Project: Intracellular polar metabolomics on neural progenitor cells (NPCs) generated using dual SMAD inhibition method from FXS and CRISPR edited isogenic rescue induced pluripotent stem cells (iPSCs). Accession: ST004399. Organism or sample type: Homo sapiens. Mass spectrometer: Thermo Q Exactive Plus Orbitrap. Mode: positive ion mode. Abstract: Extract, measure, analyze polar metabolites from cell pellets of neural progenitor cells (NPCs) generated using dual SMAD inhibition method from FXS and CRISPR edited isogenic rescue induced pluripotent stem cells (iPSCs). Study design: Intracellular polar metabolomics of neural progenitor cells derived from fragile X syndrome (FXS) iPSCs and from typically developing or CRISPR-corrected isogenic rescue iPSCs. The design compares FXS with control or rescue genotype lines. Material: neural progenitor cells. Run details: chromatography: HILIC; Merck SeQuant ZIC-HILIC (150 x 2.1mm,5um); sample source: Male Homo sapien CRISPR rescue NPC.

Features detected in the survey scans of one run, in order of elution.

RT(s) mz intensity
4 73.077 5.9e5
7 271.111 7.4e4
13 117.066 7.0e4
13 259.190 5.9e4
13 85.040 5.5e4
14 198.124 9.6e4
14 192.009 7.5e4
14 142.106 7.2e4
14 173.071 6.4e4
16 247.051 9.0e4
16 205.108 7.0e4
16 255.134 6.9e4
16 203.139 6.7e4
17 118.082 1.4e5
17 282.119 9.3e4
17 148.116 7.3e4
17 158.100 5.9e4
17 180.129 5.3e4
19 257.960 9.0e4
19 164.056 7.8e4
19 120.056 7.6e4
19 210.076 6.4e4
19 268.244 5.0e4
19 230.122 4.9e4
20 268.080 9.3e4
20 246.097 7.2e4
20 174.103 6.3e4
23 175.098 8.5e4
23 150.128 8.1e4
23 103.087 7.7e4
23 96.064 7.2e4
23 232.154 7.0e4
23 106.053 5.6e4
23 128.107 5.0e4
24 123.067 5.8e4
26 250.988 9.5e4
26 143.040 7.4e4
26 150.112 6.6e4
26 160.076 5.9e4
27 137.071 2.6e5
29 143.118 1.1e5
29 136.057 9.7e4
29 97.029 8.1e4
29 72.045 7.2e4
29 116.144 7.0e4
29 193.002 6.8e4
29 181.108 6.5e4
29 130.106 4.7e4
30 216.066 7.4e4
30 267.963 5.9e4
30 200.139 5.4e4
30 71.061 5.4e4
32 277.095 8.5e4
32 203.139 6.3e4
32 226.118 6.0e4
33 268.143 7.8e4
33 118.065 7.2e4
34 75.056 6.5e4
36 151.098 1.6e5
36 156.077 7.5e4
36 128.118 7.5e4
36 339.311 7.3e4
36 255.134 5.7e4
36 120.056 5.5e4
37 210.095 8.6e4
37 168.102 8.3e4
37 251.096 6.8e4
37 193.108 5.8e4
37 209.013 5.4e4
37 268.065 5.0e4
39 253.118 9.1e4
39 207.124 7.7e4
40 163.112 7.9e4
40 271.128 7.7e4
40 189.066 6.7e4
40 217.097 6.7e4
40 294.083 5.0e4
42 212.103 7.5e4
42 180.077 6.0e4
43 176.875 8.6e4
43 279.133 5.7e4
43 179.130 5.3e4
44 137.071 3.1e5
44 210.076 7.8e4
46 268.080 9.7e4
46 178.133 9.2e4
46 71.061 6.1e4
46 268.245 5.4e4
47 136.056 1.5e5
47 190.086 6.5e4
47 104.104 6.1e4
47 130.098 5.0e4
47 220.097 4.6e4
49 157.045 8.6e4
49 171.138 8.4e4
49 267.963 5.9e4
50 251.139 6.4e4
52 124.052 1.0e5
52 91.095 7.6e4
52 72.045 6.0e4
53 222.123 8.4e4
53 277.095 8.1e4
53 218.093 6.5e4
53 193.083 6.3e4
53 170.092 5.0e4
54 393.297 5.1e4
56 141.121 9.6e4
56 131.156 7.2e4
56 82.066 6.7e4
56 271.111 6.3e4
56 270.097 5.4e4
57 248.078 2.2e5
57 160.901 7.9e4
57 172.133 6.6e4
57 160.967 6.5e4
57 193.108 5.9e4
59 268.147 9.0e4
59 148.116 8.1e4
59 251.054 7.8e4
59 149.107 6.7e4
60 332.331 1.7e5
60 158.100 6.8e4
60 139.106 6.4e4
60 139.988 5.7e4
62 163.050 8.1e4
62 160.076 7.4e4
62 123.067 6.9e4
62 237.087 6.8e4
63 152.057 2.0e5
63 178.133 9.2e4
63 225.087 8.2e4
63 226.118 7.3e4
63 187.086 6.5e4
63 117.066 5.1e4
64 208.022 1.1e5
64 163.123 7.8e4
64 146.137 6.9e4
64 147.084 5.7e4
64 224.103 5.6e4
64 217.064 4.8e4
66 137.071 3.2e5
66 140.071 2.3e5
66 136.067 1.5e5
66 337.296 1.0e5
66 198.149 1.0e5
66 103.087 8.0e4
66 175.108 6.8e4
66 207.124 6.6e4
66 224.139 6.0e4
66 479.191 5.7e4
67 164.056 1.0e5
67 213.160 9.3e4
67 421.173 9.0e4
67 145.062 8.9e4
67 97.029 7.3e4
67 122.096 7.2e4
67 115.123 6.5e4
67 203.121 6.1e4
69 192.175 1.3e5
69 178.133 1.0e5
69 157.170 9.7e4
69 118.065 8.1e4
69 169.133 7.0e4
69 168.076 6.8e4
69 228.123 6.4e4
72 242.284 9.8e4
72 147.092 8.8e4
72 198.112 7.2e4
73 137.071 3.0e5
73 149.100 9.3e4
73 170.100 5.9e4
74 150.055 1.0e5
74 250.988 8.6e4
74 128.090 6.8e4
74 75.056 5.7e4
74 190.086 5.6e4
74 184.181 5.3e4
76 177.088 5.7e4
77 219.134 7.6e4
77 180.077 6.7e4
77 163.112 6.0e4
79 205.064 8.4e4
79 136.069 6.7e4
79 103.087 5.5e4
79 119.118 4.9e4
80 106.087 2.9e5
80 208.022 9.4e4
80 192.009 7.0e4
80 116.090 6.3e4
82 130.123 5.7e5
82 206.154 3.8e5
82 180.129 1.3e5
82 178.133 1.2e5
82 206.067 1.0e5
82 116.144 9.7e4
82 100.051 9.1e4
82 122.097 7.3e4
82 208.133 5.9e4
82 186.095 5.2e4
83 122.071 2.1e5
